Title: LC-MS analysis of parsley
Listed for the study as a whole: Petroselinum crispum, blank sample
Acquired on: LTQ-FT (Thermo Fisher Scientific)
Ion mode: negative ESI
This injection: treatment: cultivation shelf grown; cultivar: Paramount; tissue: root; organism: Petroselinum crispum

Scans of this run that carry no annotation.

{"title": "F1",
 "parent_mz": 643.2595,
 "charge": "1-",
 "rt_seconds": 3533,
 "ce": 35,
 "moz": [599.3328],
 "height": [100]}

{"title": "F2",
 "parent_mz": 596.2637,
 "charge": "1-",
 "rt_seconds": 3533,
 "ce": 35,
 "moz": [578.9628, 578.1141, 564.3853, 560.5332, 552.2173, 546.4490, 536.3251, 534.4436, 519.6815, 493.9013, 486.1306, 482.1748, 468.2662, 449.9280, 435.3400, 407.2092, 383.1914, 372.1411, 360.4192, 343.2520, 323.2462, 310.1766, 306.1695, 288.1810, 272.1991, 254.1844, 210.1836, 179.0240],
 "height": [8, 35, 52, 4, 8, 12, 12, 6, 4, 4, 5, 13, 17, 6, 4, 5, 8, 6, 6, 5, 31, 5, 16, 5, 100, 38, 12, 7]}

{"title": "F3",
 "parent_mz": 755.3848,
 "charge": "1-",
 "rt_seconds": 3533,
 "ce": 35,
 "moz": [737.4505, 711.5839],
 "height": [6, 100]}

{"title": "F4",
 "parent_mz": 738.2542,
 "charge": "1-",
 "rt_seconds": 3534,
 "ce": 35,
 "moz": [722.2791, 704.2001, 696.3021, 692.5202, 680.3731, 678.3660, 677.2546, 662.2503, 640.3553, 623.0269, 622.2370, 610.4379, 577.4181, 566.3013, 564.0835, 448.3400, 446.9647, 413.2216, 404.2913, 403.2534, 387.2343, 385.3013, 307.3383, 306.1315, 272.2885, 254.0649],
 "height": [100, 23, 18, 3, 4, 13, 4, 8, 13, 3, 14, 3, 4, 6, 19, 5, 6, 4, 24, 13, 3, 8, 3, 23, 4, 4]}

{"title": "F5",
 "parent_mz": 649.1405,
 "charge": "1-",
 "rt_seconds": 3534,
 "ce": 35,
 "moz": [632.8342, 632.0911, 631.0590, 606.2327, 604.2938, 603.4786, 589.5978, 580.4573, 577.6100, 571.6598, 569.3314, 541.4641, 529.5179, 512.3422, 503.4274, 498.0003, 467.5633, 461.6603, 450.0883, 408.8906, 399.1633, 288.1344, 272.2889],
 "height": [5, 19, 10, 100, 11, 6, 6, 5, 8, 5, 5, 5, 13, 3, 5, 11, 3, 7, 5, 3, 9, 3, 12]}

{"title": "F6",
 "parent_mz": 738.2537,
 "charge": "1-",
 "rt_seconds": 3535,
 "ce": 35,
 "moz": [721.2012, 716.8371, 703.1028, 695.5226, 694.7923, 677.3770, 639.3610, 621.4048, 620.4286, 577.2540, 565.2898, 564.3510, 481.2772, 447.2114, 414.2891, 413.1145, 403.1889, 369.4093, 360.0546, 359.1167, 351.2905, 325.1133, 315.2175, 307.2059, 306.1121, 291.2328, 272.2183, 257.2311],
 "height": [80, 8, 21, 31, 9, 13, 21, 19, 7, 6, 32, 12, 13, 32, 15, 11, 100, 11, 7, 11, 7, 11, 6, 6, 11, 6, 6, 9]}

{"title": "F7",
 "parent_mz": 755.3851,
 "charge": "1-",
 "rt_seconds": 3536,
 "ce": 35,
 "moz": [737.3361, 711.4937],
 "height": [3, 100]}

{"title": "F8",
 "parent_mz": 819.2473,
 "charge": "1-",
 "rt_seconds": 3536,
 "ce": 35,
 "moz": [800.8119, 782.6760, 777.4743, 775.3565, 772.5739, 757.4661, 745.2875, 712.5023, 669.2964, 651.3117, 637.3826, 571.3178, 561.2131, 560.2565, 538.3760, 339.1301, 325.2740, 324.1797, 311.1558, 309.3110],
 "height": [12, 5, 4, 6, 7, 3, 6, 11, 20, 81, 17, 8, 5, 10, 4, 55, 8, 7, 100, 6]}

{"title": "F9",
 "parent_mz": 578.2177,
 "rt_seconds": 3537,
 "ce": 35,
 "moz": [560.3310, 555.4453, 533.2429, 532.2963, 531.3178, 527.7946, 519.1234, 516.3594, 500.4216, 498.2599, 482.3325, 477.2670, 449.4546, 448.4111, 438.1656, 425.0067, 414.4114, 386.2524, 308.3030, 306.1766, 305.1509, 304.0239, 273.1467, 272.1706, 271.1626, 254.0723, 209.9565, 179.1247],
 "height": [99, 8, 8, 10, 14, 10, 11, 9, 26, 11, 12, 11, 19, 14, 11, 11, 14, 12, 19, 80, 26, 28, 9, 100, 42, 65, 25, 44]}

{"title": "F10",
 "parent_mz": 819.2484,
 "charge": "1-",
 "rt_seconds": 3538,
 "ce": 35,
 "moz": [801.4809, 800.3727, 790.4158, 784.0457, 775.5245, 773.9185, 707.3130, 689.8159, 669.5224, 663.9108, 659.4595, 651.3650, 644.3113, 637.3570, 526.5887, 493.0623, 479.3291, 339.2251, 324.2599, 311.1197, 307.2274, 297.2326, 290.0572, 281.0038],
 "height": [6, 14, 3, 6, 7, 6, 3, 6, 6, 3, 5, 100, 7, 10, 4, 4, 10, 30, 9, 69, 8, 5, 3, 4]}

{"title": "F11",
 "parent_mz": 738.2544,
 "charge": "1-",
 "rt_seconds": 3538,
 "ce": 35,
 "moz": [721.2911, 703.2812, 695.3835, 693.0474, 679.3398, 678.0685, 677.3403, 659.3499, 639.5151, 621.2661, 577.6116, 565.3012, 564.1975, 481.1999, 466.2292, 447.2296, 429.1893, 414.3455, 413.3965, 403.3088, 369.2244, 359.2209, 351.1422, 325.2852, 307.3064, 306.2190, 291.3224, 272.2574],
 "height": [100, 17, 38, 7, 9, 7, 15, 13, 35, 40, 7, 30, 10, 22, 7, 34, 17, 27, 20, 76, 13, 19, 19, 21, 11, 13, 9, 9]}

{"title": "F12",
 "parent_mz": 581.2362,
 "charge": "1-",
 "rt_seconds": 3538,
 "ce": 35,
 "moz": [563.3334, 562.2730, 536.8751, 534.9542, 533.3129, 528.3801, 521.3521, 485.4066, 434.1347, 433.2932, 429.3047, 400.3838, 385.3882, 367.2743, 357.0725, 308.1810, 307.1279, 306.1627, 289.2059, 288.1364, 273.1561, 272.2203, 271.2499, 255.1496, 254.0508, 253.0428, 210.2286, 179.9667],
 "height": [21, 10, 6, 4, 5, 4, 5, 7, 3, 4, 5, 5, 5, 17, 4, 9, 57, 100, 7, 8, 11, 31, 12, 9, 21, 53, 6, 4]}
